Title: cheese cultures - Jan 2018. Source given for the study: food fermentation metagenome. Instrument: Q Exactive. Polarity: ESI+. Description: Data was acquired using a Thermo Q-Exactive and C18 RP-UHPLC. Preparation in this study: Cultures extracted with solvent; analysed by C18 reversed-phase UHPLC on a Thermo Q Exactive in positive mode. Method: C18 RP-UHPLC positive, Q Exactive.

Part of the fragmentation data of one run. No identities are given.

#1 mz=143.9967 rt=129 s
- 25-100%: 122.019	84.960
- 5-25%: 120.981	120.023	102.970	97.008

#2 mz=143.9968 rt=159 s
- 25-100%: 122.019	84.960
- 5-25%: 120.981	120.024	102.970	97.008	88.023	79.018

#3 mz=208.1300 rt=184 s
- 25-100%: 143.997	84.960
- 5-25%: 208.133	184.969	149.059	125.986	102.970
- 0-5%: 162.007	120.981

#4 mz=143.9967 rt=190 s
- 25-100%: 122.019	84.960
- 5-25%: 120.981	120.023	102.970	97.008	88.023	79.018

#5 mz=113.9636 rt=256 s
- 25-100%: 72.937	71.029
- 5-25%: 113.964	100.024	91.057	90.948	80.034

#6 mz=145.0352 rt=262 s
- 25-100%: 122.019	118.065
- 5-25%: 145.035	121.966	97.008	84.960	81.014

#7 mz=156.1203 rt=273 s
- 25-100%: 133.104	105.073
- 5-25%: 128.089	115.964	93.037	77.042	56.965
- 0-5%: 87.062

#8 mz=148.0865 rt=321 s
- 25-100%: 148.087
- 5-25%: 124.015	123.965	97.008	88.953
- 0-5%: 124.967	120.024	71.061

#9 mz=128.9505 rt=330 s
- 25-100%: 105.073	93.037	86.006	77.042
- 5-25%: 111.968	106.072	100.058	96.995	86.026	85.007	81.000	78.041	75.026	62.990	59.032
- 0-5%: 95.031	88.952	87.063	79.022

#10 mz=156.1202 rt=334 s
- 25-100%: 133.104	105.073
- 5-25%: 128.089	93.037	87.062	77.042
- 0-5%: 115.964

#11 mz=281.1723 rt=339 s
- 25-100%: 281.173
- 5-25%: 234.961	216.951	84.960	82.945
- 0-5%: 240.752	98.078

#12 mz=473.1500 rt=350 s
- 25-100%: 473.145
- 5-25%: 446.084	417.083	409.175
- 0-5%: 284.266
